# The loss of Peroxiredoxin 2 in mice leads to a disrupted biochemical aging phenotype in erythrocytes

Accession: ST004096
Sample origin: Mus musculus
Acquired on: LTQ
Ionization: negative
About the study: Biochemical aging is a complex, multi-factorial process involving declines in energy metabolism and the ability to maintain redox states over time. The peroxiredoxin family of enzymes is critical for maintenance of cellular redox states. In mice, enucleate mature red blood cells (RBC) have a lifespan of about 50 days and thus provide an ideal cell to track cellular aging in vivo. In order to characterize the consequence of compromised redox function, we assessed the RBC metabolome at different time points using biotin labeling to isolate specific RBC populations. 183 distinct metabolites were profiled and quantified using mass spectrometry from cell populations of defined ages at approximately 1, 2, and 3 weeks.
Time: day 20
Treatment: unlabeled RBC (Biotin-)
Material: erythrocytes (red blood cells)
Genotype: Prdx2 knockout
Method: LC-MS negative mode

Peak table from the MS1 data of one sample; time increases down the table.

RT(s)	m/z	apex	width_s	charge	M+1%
236	353.7	1.2e3	5	-	-
236	441.9	1.1e3	2	-	-
236	471.8	1.0e3	7	-	-
236	492.1	1.0e3	3	-	-
236	250.2	2.2e3	3	-	-
236	270.3	1.5e3	9	-	-
236	328.0	1.1e3	6	-	-
236	332.6	1.1e3	4	-	-
237	414.4	2.8e3	2	-	-
237	374.8	1.2e3	7	-	-
237	342.8	1.3e3	4	-	-
237	436.3	1.2e3	3	-	-
237	383.1	1.2e3	5	-	-
237	344.5	1.1e3	5	-	-
237	461.6	1.1e3	7	-	-
238	202.3	3.1e3	3	-	-
238	417.2	1.5e3	7	-	-
238	206.1	1.1e3	10	-	-
238	429.7	1.1e3	3	-	-
238	473.4	1.1e3	2	-	-
239	242.3	1.2e4	2	-	-
239	455.7	1.6e3	8	-	-
239	326.4	1.5e3	5	-	-
239	484.8	1.3e3	5	-	-
239	266.1	1.1e3	5	-	-
239	298.3	2.1e3	3	-	-
239	447.2	1.2e3	4	-	-
239	602.2	1.1e3	2	-	-
239	517.5	1.0e3	6	-	-
240	428.1	1.5e3	6	-	-
240	341.2	1.4e3	3	-	-
240	312.5	3.8e3	13	-	-
240	345.1	2.9e3	2	-	-
240	518.0	2.1e3	7	-	-
240	478.1	1.9e3	8	-	-
240	370.7	1.7e3	7	-	-
240	504.5	1.1e3	3	-	-
240	487.6	1.1e3	1	-	-
240	439.7	1.0e3	5	-	-
240	424.6	1.0e3	8	-	-
240	411.8	1.2e3	4	-	-
240	479.1	1.1e3	2	-	-
241	350.5	1.8e3	5	-	-
241	259.1	4.9e3	2	1	22
241	177.1	3.7e3	7	-	-
241	209.1	1.8e3	5	-	-
241	265.1	1.5e3	8	-	-
242	252.3	1.8e3	9	-	-
242	427.3	1.3e3	3	-	-
242	332.6	1.2e3	11	-	-
242	433.9	1.2e3	5	-	-
242	394.4	1.1e3	6	-	-
242	460.7	1.1e3	3	-	-
242	313.2	1.1e4	2	1	28
242	519.1	1.2e3	3	1	50
243	215.2	4.9e3	2	-	-
243	239.2	2.2e3	5	-	-
243	518.2	2.2e3	3	-	-
243	328.3	2.0e3	4	-	-
243	478.8	1.3e3	3	-	-
243	545.6	1.1e3	4	-	-
243	333.6	4.3e3	6	-	-
243	440.5	3.8e3	7	-	-
243	320.5	3.4e3	7	-	-
243	548.9	2.6e3	3	-	-
243	348.4	2.5e3	2	-	-
243	246.2	2.3e3	4	-	-
243	271.2	2.3e3	5	-	-
243	373.2	2.3e3	3	-	-
243	500.7	2.2e3	2	-	-
243	632.3	2.1e3	2	-	-
243	627.9	1.7e3	2	-	-
243	387.6	1.6e3	3	-	-
243	663.1	1.5e3	2	-	-
243	635.1	1.5e3	1	-	-
243	508.5	1.5e3	5	-	-
243	527.6	1.4e3	3	-	-
243	351.2	1.3e3	3	-	-
243	720.4	1.3e3	2	-	-
243	412.7	1.2e3	5	-	-
243	458.3	1.2e3	3	-	-
243	563.8	1.2e3	3	-	-
243	701.9	1.2e3	3	-	-
243	376.6	1.1e3	6	-	-
243	467.9	1.1e3	5	-	-
243	717.3	1.1e3	3	-	-
243	480.2	1.0e3	3	-	-
243	530.4	1.0e3	2	-	-
244	364.2	3.4e3	11	-	-
244	293.3	2.8e3	4	-	-
244	140.4	2.7e3	2	-	-
244	343.1	2.0e3	4	-	-
244	294.4	1.9e3	3	-	-
244	404.5	1.8e3	2	-	-
244	490.2	1.7e3	2	-	-
244	216.2	1.7e3	3	-	-
244	406.5	1.6e3	3	-	-
244	396.9	1.5e3	3	-	-
244	275.0	1.5e3	4	-	-
244	544.5	1.5e3	2	-	-
244	546.6	1.5e3	2	-	-
244	410.8	1.5e3	3	-	-
244	363.0	1.4e3	6	-	-
244	781.1	1.3e3	3	-	-
244	321.5	1.3e3	3	-	-
244	347.7	1.2e3	3	-	-
244	534.6	1.2e3	4	-	-
244	464.8	1.1e3	6	-	-
244	622.2	1.1e3	5	-	-
244	315.0	7.7e3	3	-	-
244	316.6	6.7e3	5	-	-
244	178.1	4.1e3	7	-	-
244	217.9	3.9e3	3	-	-
244	392.3	2.2e3	3	-	-
244	581.8	2.0e3	2	-	-
244	561.9	2.0e3	2	-	-
244	357.7	1.9e3	3	-	-
244	310.5	1.9e3	6	-	-
244	447.8	1.8e3	2	-	-
244	452.4	1.7e3	3	-	-
244	464.1	1.7e3	3	-	-
244	470.1	1.6e3	3	-	-
244	608.2	1.5e3	3	-	-
244	352.5	1.4e3	4	-	-
244	528.8	1.4e3	3	-	-
244	494.3	1.2e3	6	-	-
244	449.6	1.1e3	5	-	-
244	437.8	1.1e3	8	-	-
244	576.5	1.1e3	4	-	-
244	737.4	1.1e3	3	-	-
244	388.6	1.1e3	8	-	-
244	565.9	1.1e3	2	-	-
244	769.2	1.0e3	3	-	-
244	203.0	6.9e3	3	-	-
244	155.2	5.6e3	5	-	-
244	221.0	3.6e3	3	-	-
244	174.2	2.3e3	3	-	-
244	524.5	2.0e3	7	1	35
244	457.7	2.0e3	4	-	-
244	309.2	1.9e3	3	-	-
244	327.8	1.9e3	4	-	-
244	797.4	1.6e3	3	1	75
244	298.3	1.5e3	2	-	-
244	192.2	1.4e3	4	-	-
244	390.9	1.4e3	3	-	-
244	263.2	1.4e3	3	-	-
244	302.5	1.3e3	3	-	-
244	576.0	1.3e3	3	-	-
244	342.7	1.3e3	3	-	-
244	550.2	1.2e3	5	-	-
244	624.3	1.1e3	2	-	-
244	565.1	1.0e3	3	-	-
244	373.7	1.0e3	3	-	-
245	586.8	2.6e3	3	-	-
245	328.9	2.3e3	7	-	-
245	378.8	2.1e3	3	-	-
245	154.1	2.0e3	6	-	-
245	395.8	1.7e3	3	-	-
245	414.1	1.5e3	2	-	-
245	637.7	1.4e3	2	1	29
245	344.7	1.4e3	5	-	-
245	480.8	1.4e3	2	-	-
245	540.2	1.4e3	10	-	-
245	466.6	1.3e3	3	-	-
245	331.6	1.3e3	11	-	-
245	322.7	1.3e3	3	-	-
245	454.3	1.2e3	5	-	-
245	325.0	1.2e3	7	-	-
245	537.4	1.2e3	3	-	-
245	224.2	1.4e3	3	-	-
245	288.0	1.3e3	4	-	-
245	359.1	1.2e3	3	-	-
245	341.3	1.2e3	5	-	-
245	461.1	1.2e3	2	-	-
245	370.2	1.1e3	7	-	-
245	456.1	1.1e3	3	-	-
245	532.0	1.1e3	3	-	-
246	605.1	7.5e3	4	-	-
246	648.2	2.7e3	2	-	-
246	417.0	1.6e3	4	-	-
246	670.1	1.4e3	3	-	-
246	377.1	1.1e3	2	-	-
246	657.4	1.0e3	4	-	-
246	313.2	1.2e4	2	-	-
246	301.7	9.1e3	4	-	-
246	418.4	2.9e3	7	-	-
246	268.2	2.4e3	2	-	-
246	222.1	1.4e3	5	-	-
246	574.3	1.2e3	4	-	-
246	490.8	1.0e3	3	-	-
246	470.4	1.3e3	3	-	-
246	397.7	1.1e3	3	-	-
246	532.9	1.0e3	5	-	-
246	753.5	1.0e3	2	-	-
247	189.1	3.4e3	4	-	-
247	686.3	1.8e3	4	-	-
247	294.3	1.3e3	6	-	-
247	306.0	1.1e3	3	-	-
247	385.2	1.0e3	3	-	-
247	293.6	2.3e3	1	-	-
247	731.5	1.4e3	5	1	61
247	635.5	1.0e3	1	-	-
248	606.1	3.5e3	3	-	-
248	626.2	2.6e3	4	-	-
248	627.3	1.8e3	4	-	-
248	220.2	1.4e3	5	-	-
248	342.5	1.9e3	4	-	-
248	386.7	1.2e3	4	-	-
249	418.7	1.7e3	2	-	-
249	500.9	1.4e3	3	-	-
249	404.6	1.2e3	3	-	-
249	242.8	4.0e3	5	-	-
249	365.3	1.8e3	3	-	-
249	329.7	1.3e3	4	-	-
249	455.6	1.2e3	6	-	-
249	581.5	1.1e3	2	-	-
249	478.6	1.0e3	5	-	-
250	314.9	4.1e3	2	1	19
250	502.5	1.9e3	5	-	-
250	300.7	1.4e3	2	-	-
250	363.1	1.2e3	6	-	-
250	236.2	1.2e3	3	-	-
250	238.3	1.1e3	2	-	-
250	460.6	1.1e3	3	-	-
250	507.0	1.1e3	2	-	-
250	445.6	1.1e3	3	-	-
250	414.7	1.0e3	5	-	-
250	162.2	5.7e3	2	-	-
250	340.7	1.2e3	4	-	-
250	348.1	1.1e3	4	-	-
250	373.6	1.1e3	5	-	-
250	335.3	2.1e3	2	-	-
250	273.0	1.9e3	4	-	-
250	398.6	1.5e3	2	-	-
250	528.2	1.4e3	4	-	-
250	246.2	1.3e3	12	-	-
250	405.8	1.2e3	3	-	-
250	575.2	1.1e3	1	-	-
250	467.5	1.1e3	2	-	-
250	407.7	1.1e3	4	-	-
250	542.0	1.1e3	4	-	-
251	314.3	2.5e3	5	-	-
251	456.5	1.7e3	2	-	-
251	417.1	1.6e3	5	-	-
251	441.5	1.1e3	12	-	-
251	415.5	1.1e3	6	-	-
251	324.5	1.1e3	1	-	-
251	393.9	1.1e3	2	-	-
251	322.7	1.0e3	4	-	-
251	454.8	1.0e3	6	-	-
251	315.3	1.6e3	2	-	-
251	325.4	1.5e3	9	-	-
251	302.5	1.5e3	2	-	-
251	429.3	1.3e3	9	-	-
251	606.4	1.1e3	2	-	-
251	490.0	1.1e3	4	-	-
251	258.6	1.0e3	4	-	-
252	459.8	1.1e3	5	-	-
252	458.8	1.1e3	14	-	-
252	451.0	1.0e3	8	-	-
252	313.2	5.7e3	5	-	-
252	418.9	2.2e3	4	1	32
252	524.3	1.9e3	2	-	-
252	493.4	1.4e3	5	-	-
252	492.2	1.3e3	2	-	-
252	266.2	1.2e3	4	-	-
252	400.0	1.0e3	3	-	-
253	345.3	1.6e3	5	-	-
253	251.9	1.5e3	7	-	-
253	336.5	1.2e3	5	-	-
253	406.7	1.0e3	7	-	-
253	326.9	2.5e3	5	-	-
253	484.6	1.7e3	12	1	41
253	462.6	1.6e3	5	-	-
253	476.2	1.4e3	4	-	-
253	397.0	1.4e3	4	-	-
254	543.5	1.3e3	5	-	-
254	370.6	1.3e3	10	-	-
254	480.0	1.2e3	15	-	-
254	558.8	1.2e3	5	-	-
254	418.0	2.1e3	7	-	-
254	237.2	1.4e3	3	-	-
254	470.5	1.3e3	4	-	-
254	546.2	1.2e3	2	-	-
254	301.2	1.1e3	4	-	-
254	394.9	1.1e3	5	-	-
254	514.3	1.0e3	3	-	-
254	393.5	1.0e3	6	-	-
255	502.2	4.9e3	5	1	36
255	523.9	1.8e3	5	-	-
255	327.2	1.6e3	8	-	-
255	410.2	1.4e3	3	-	-
255	506.9	1.4e3	2	-	-
255	395.9	1.2e3	6	-	-
255	387.8	1.1e3	3	-	-
255	544.9	1.0e3	6	-	-
255	202.2	1.9e3	9	-	-
255	270.3	1.3e3	10	-	-
255	481.1	1.2e3	4	-	-
255	504.5	1.2e3	3	-	-
255	489.2	1.1e3	4	-	-
255	484.0	1.1e3	7	-	-
255	606.7	1.1e3	4	-	-
255	382.8	1.0e3	5	-	-
256	308.3	1.2e3	5	-	-
256	655.2	1.0e3	5	-	-
256	457.0	1.0e3	8	-	-
256	264.4	1.9e3	5	-	-
256	524.8	1.4e3	4	-	-
256	562.1	1.1e3	3	-	-
256	529.5	1.1e3	3	-	-
256	394.2	1.0e3	7	-	-
256	253.1	1.1e4	2	-	-
256	328.4	2.3e3	7	-	-
256	377.0	1.5e3	7	-	-
256	564.1	1.3e3	9	-	-
256	338.4	1.1e3	8	-	-
256	649.4	1.0e3	4	-	-
256	357.6	1.0e3	3	-	-
257	311.3	2.6e3	5	-	-
257	373.0	2.0e3	3	-	-
257	191.2	1.7e3	7	-	-
257	348.4	1.6e3	7	-	-
257	409.7	1.3e3	10	-	-
257	326.5	1.2e3	8	-	-
257	259.2	1.1e3	8	-	-
257	197.1	5.4e3	2	-	-
257	329.3	1.8e3	4	-	-
257	332.7	1.7e3	7	-	-
257	342.9	1.7e3	2	-	-
257	460.8	1.3e3	9	-	-
257	427.2	1.2e3	2	-	-
257	331.5	1.0e3	9	-	-
258	490.6	1.5e3	4	-	-
258	340.6	1.2e3	10	-	-
258	387.5	1.1e3	8	-	-
258	546.5	1.0e3	5	-	-
258	315.0	1.0e3	4	-	-
258	369.0	1.4e3	4	-	-
258	424.6	1.4e3	3	-	-
258	407.7	1.2e3	5	-	-
258	474.3	1.1e3	6	1	45
258	287.1	1.1e3	2	-	-
259	345.1	1.5e3	3	-	-
259	469.0	1.3e3	4	-	-
259	449.5	1.1e3	5	-	-
259	402.8	1.0e3	2	-	-
259	127.1	4.0e3	4	-	-
259	636.1	2.8e3	2	1	44
259	384.6	1.1e3	5	-	-
260	415.6	1.4e3	5	-	-
260	373.4	1.4e3	4	-	-
260	395.5	1.2e3	7	-	-
260	445.0	1.2e3	4	-	-
260	568.2	1.1e3	6	-	-
260	384.2	1.0e3	4	-	-
260	418.5	4.0e3	11	-	-
260	314.6	1.6e3	10	-	-
260	670.1	1.4e3	5	-	-
260	280.3	1.3e3	7	-	-
260	434.7	1.2e3	11	-	-
260	238.2	1.2e3	5	-	-
261	416.2	4.7e3	3	-	-
261	421.8	1.7e3	1	-	-
261	370.9	1.5e3	3	-	-
261	396.5	1.4e3	13	-	-
261	303.1	1.2e3	7	-	-
261	479.2	1.2e3	6	-	-
261	476.1	1.1e3	4	-	-
261	261.2	3.8e3	6	-	-
261	272.7	2.3e3	13	-	-
261	363.4	1.5e3	3	-	-
261	345.5	1.3e3	3	-	-
261	262.3	1.2e3	6	-	-
261	547.0	1.1e3	3	-	-
261	263.1	1.0e3	3	-	-
261	308.7	2.0e3	6	-	-
261	142.2	1.8e3	11	-	-
261	258.6	1.4e3	4	-	-
261	370.1	1.2e3	5	-	-
261	500.8	1.2e3	3	-	-
262	396.2	1.7e3	7	-	-
262	619.0	1.3e3	3	-	-
262	246.4	1.2e3	2	-	-
262	386.4	1.1e3	3	-	-
262	356.4	3.1e3	4	-	-
262	271.2	2.4e3	5	-	-
262	548.2	2.3e3	2	1	54
262	248.2	2.1e3	2	-	-
262	301.2	1.7e3	3	-	-
262	944.7	1.4e3	2	-	-
263	228.3	5.8e3	21	-	-
263	617.2	2.2e3	3	-	-
263	274.5	1.2e3	5	-	-
263	723.4	1.2e3	3	-	-
263	601.3	1.1e3	4	-	-
263	710.1	1.0e3	2	-	-
263	534.2	7.2e3	2	1	30
263	329.0	2.4e3	5	-	-
263	640.0	1.8e3	3	-	-
